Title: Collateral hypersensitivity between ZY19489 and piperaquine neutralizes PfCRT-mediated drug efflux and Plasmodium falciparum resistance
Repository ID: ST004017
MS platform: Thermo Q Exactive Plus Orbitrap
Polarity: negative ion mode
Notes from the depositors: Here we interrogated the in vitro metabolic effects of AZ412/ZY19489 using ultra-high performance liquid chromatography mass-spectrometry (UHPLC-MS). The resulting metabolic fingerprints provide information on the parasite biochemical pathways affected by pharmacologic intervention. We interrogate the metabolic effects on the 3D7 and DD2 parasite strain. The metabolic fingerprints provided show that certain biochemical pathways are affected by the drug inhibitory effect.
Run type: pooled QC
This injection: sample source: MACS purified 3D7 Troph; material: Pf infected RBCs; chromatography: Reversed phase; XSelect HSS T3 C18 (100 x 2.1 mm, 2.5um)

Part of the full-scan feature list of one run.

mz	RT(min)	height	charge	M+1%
483.344	19.88	3.6e5	1	22
317.201	19.88	3.4e5	1	16
525.393	19.88	3.2e5	1	25
350.218	19.88	3.2e5	-	-
514.424	19.88	3.0e5	1	30
511.377	19.88	2.5e5	1	29
485.398	19.88	2.4e5	-	-
503.409	19.88	2.2e5	-	-
501.393	19.88	1.6e5	-	-
584.467	19.88	1.4e5	-	-
390.267	19.88	1.2e5	-	-
529.388	19.88	1.2e5	-	-
598.446	19.88	1.1e5	-	-
542.419	19.88	1.1e5	-	-
600.462	19.88	1.0e5	-	-
531.403	19.88	9.9e4	-	-
553.424	19.88	9.5e4	-	-
581.420	19.88	9.0e4	-	-
556.435	19.88	9.0e4	-	-
562.453	19.88	8.8e4	-	-
319.217	19.88	8.6e4	-	-
628.566	19.88	8.1e4	-	-
405.209	19.88	8.0e4	-	-
510.393	19.88	7.8e4	-	-
544.399	19.88	7.4e4	-	-
443.351	19.88	7.4e4	-	-
516.404	19.88	7.2e4	-	-
508.377	19.88	6.8e4	-	-
428.124	19.88	6.2e4	-	-
363.198	19.88	6.2e4	-	-
301.215	19.88	6.2e4	-	-
499.414	19.88	6.0e4	-	-
386.212	19.88	5.5e4	-	-
256.193	19.89	4.5e5	1	15
401.259	19.89	2.6e5	1	24
389.304	19.89	2.1e5	-	-
459.346	19.89	1.9e5	-	-
596.467	19.89	1.8e5	1	36
349.222	19.89	1.7e5	-	-
582.451	19.89	1.3e5	-	-
583.435	19.89	1.3e5	-	-
510.429	19.89	1.2e5	-	-
480.383	19.89	9.4e4	-	-
390.231	19.89	9.0e4	-	-
364.194	19.89	8.6e4	-	-
580.435	19.89	7.6e4	-	-
406.206	19.89	7.3e4	-	-
495.382	19.89	7.2e4	-	-
269.132	19.89	6.5e4	-	-
283.112	19.89	6.2e4	-	-
316.230	19.89	6.1e4	-	-
570.451	19.89	6.1e4	-	-
528.404	19.89	5.9e4	-	-
408.201	19.89	5.7e4	-	-
298.164	19.89	5.6e4	-	-
454.302	19.89	5.5e4	-	-
513.393	19.90	3.9e5	1	33
515.408	19.90	1.8e5	-	-
471.363	19.90	1.6e5	-	-
426.324	19.90	1.5e5	-	-
568.435	19.90	1.2e5	-	-
497.398	19.90	1.1e5	-	-
624.462	19.90	7.8e4	-	-
568.472	19.90	6.2e4	-	-
301.222	19.90	5.5e4	-	-
332.188	19.91	3.5e5	1	21
321.256	19.91	1.0e5	-	-
586.483	19.91	9.1e4	-	-
509.398	19.91	5.8e4	-	-
487.413	19.92	3.4e5	1	29
471.382	19.92	2.4e5	1	29
483.382	19.92	2.3e5	-	-
539.409	19.92	8.9e4	-	-
263.166	19.93	1.9e5	-	-
567.440	19.93	1.7e5	-	-
663.370	19.93	1.5e5	-	-
427.356	19.93	1.2e5	-	-
394.309	19.93	1.1e5	-	-
564.440	19.93	8.4e4	-	-
334.204	19.93	8.3e4	-	-
400.320	19.93	7.9e4	-	-
496.414	19.93	7.6e4	-	-
535.375	19.93	7.3e4	-	-
341.282	19.93	5.4e4	-	-
279.209	19.94	4.5e5	1	18
256.229	19.94	4.4e5	1	19
292.206	19.94	1.4e5	-	-
569.130	19.94	9.1e4	-	-
712.495	19.94	8.9e4	-	-
527.204	19.94	8.7e4	-	-
499.191	19.94	6.4e4	-	-
320.182	19.94	6.2e4	-	-
638.514	19.94	6.0e4	-	-
377.259	19.94	5.3e4	-	-
309.227	19.94	5.2e4	-	-
345.241	19.95	2.0e5	-	-
612.333	19.95	1.8e5	1	36
561.145	19.95	1.4e5	-	-
378.197	19.95	1.2e5	-	-
324.256	19.95	1.2e5	-	-
355.170	19.95	1.2e5	-	-
385.180	19.95	1.1e5	-	-
539.445	19.95	1.1e5	-	-
473.232	19.95	1.0e5	-	-
344.226	19.95	9.7e4	-	-
416.226	19.95	9.0e4	-	-
561.393	19.95	8.8e4	-	-
386.241	19.95	8.6e4	-	-
831.389	19.95	8.4e4	-	-
753.449	19.95	8.2e4	-	-
452.340	19.95	8.1e4	-	-
271.193	19.95	7.6e4	-	-
696.415	19.95	7.3e4	-	-
448.176	19.95	7.0e4	-	-
636.498	19.95	6.7e4	-	-
563.409	19.95	5.6e4	-	-
264.162	19.95	5.4e4	-	-
370.217	19.96	4.8e5	1	26
617.456	19.96	4.8e5	1	37
364.212	19.96	2.2e5	-	-
619.472	19.96	1.3e5	-	-
428.267	19.96	8.8e4	-	-
460.232	19.96	7.6e4	-	-
650.478	19.96	7.5e4	-	-
415.229	19.96	7.2e4	-	-
455.278	19.96	6.6e4	-	-
359.265	19.96	6.3e4	-	-
472.290	19.96	5.7e4	-	-
434.257	19.96	5.6e4	-	-
308.224	19.97	2.8e5	-	-
369.314	19.97	1.8e5	-	-
474.372	19.97	9.1e4	-	-
535.413	19.97	7.2e4	-	-
652.494	19.97	7.1e4	-	-
347.257	19.97	6.4e4	-	-
423.361	19.97	6.1e4	-	-
480.419	19.97	6.1e4	-	-
397.272	19.98	4.3e5	-	-
414.230	19.98	1.1e5	-	-
555.440	19.98	1.0e5	-	-
634.483	19.98	9.4e4	-	-
336.197	19.98	8.4e4	-	-
413.234	19.98	8.1e4	-	-
433.272	19.98	7.8e4	-	-
374.230	19.98	7.5e4	-	-
404.222	19.98	7.2e4	-	-
411.361	19.98	5.6e4	-	-
479.387	19.99	4.0e5	1	27
308.201	19.99	2.5e5	-	-
372.233	19.99	2.3e5	-	-
310.198	19.99	6.5e4	-	-
450.307	19.99	6.3e4	-	-
554.492	19.99	5.3e4	-	-
321.220	20.00	4.1e5	1	20
379.262	20.00	2.2e5	1	23
357.197	20.00	9.2e4	-	-
374.235	20.00	7.1e4	-	-
257.196	20.00	6.9e4	-	-
365.319	20.00	6.0e4	-	-
320.224	20.01	5.0e5	1	20
437.304	20.01	3.1e5	1	30
647.346	20.01	2.4e5	1	38
330.209	20.01	1.5e5	-	-
400.328	20.01	1.5e5	-	-
525.429	20.01	1.1e5	-	-
436.272	20.01	8.4e4	-	-
346.225	20.01	7.2e4	-	-
420.297	20.01	7.0e4	-	-
472.414	20.01	6.5e4	-	-
362.218	20.01	6.2e4	-	-
431.314	20.01	5.8e4	-	-
252.198	20.02	3.0e5	1	17
383.330	20.02	2.3e5	1	29
392.246	20.02	2.1e5	-	-
439.283	20.02	1.6e5	-	-
318.209	20.02	1.5e5	-	-
375.244	20.02	1.0e5	-	-
389.241	20.02	8.5e4	-	-
405.272	20.02	7.5e4	-	-
388.247	20.02	6.8e4	-	-
366.314	20.02	6.1e4	-	-
394.280	20.02	5.7e4	-	-
294.245	20.02	5.3e4	-	-
403.275	20.03	2.6e5	-	-
306.209	20.03	2.2e5	1	21
378.230	20.03	2.1e5	1	26
307.204	20.03	1.5e5	-	-
392.229	20.03	5.6e4	-	-
356.282	20.04	1.3e5	-	-
279.234	20.04	1.3e5	-	-
919.234	20.05	2.2e5	1	54
314.271	20.05	1.0e5	-	-
410.276	20.05	6.8e4	-	-
477.299	20.05	6.6e4	-	-
442.330	20.05	6.1e4	-	-
329.218	20.05	5.5e4	-	-
393.249	20.05	5.4e4	-	-
297.219	20.06	5.5e5	1	18
370.261	20.06	2.8e5	1	23
385.309	20.06	2.1e5	1	25
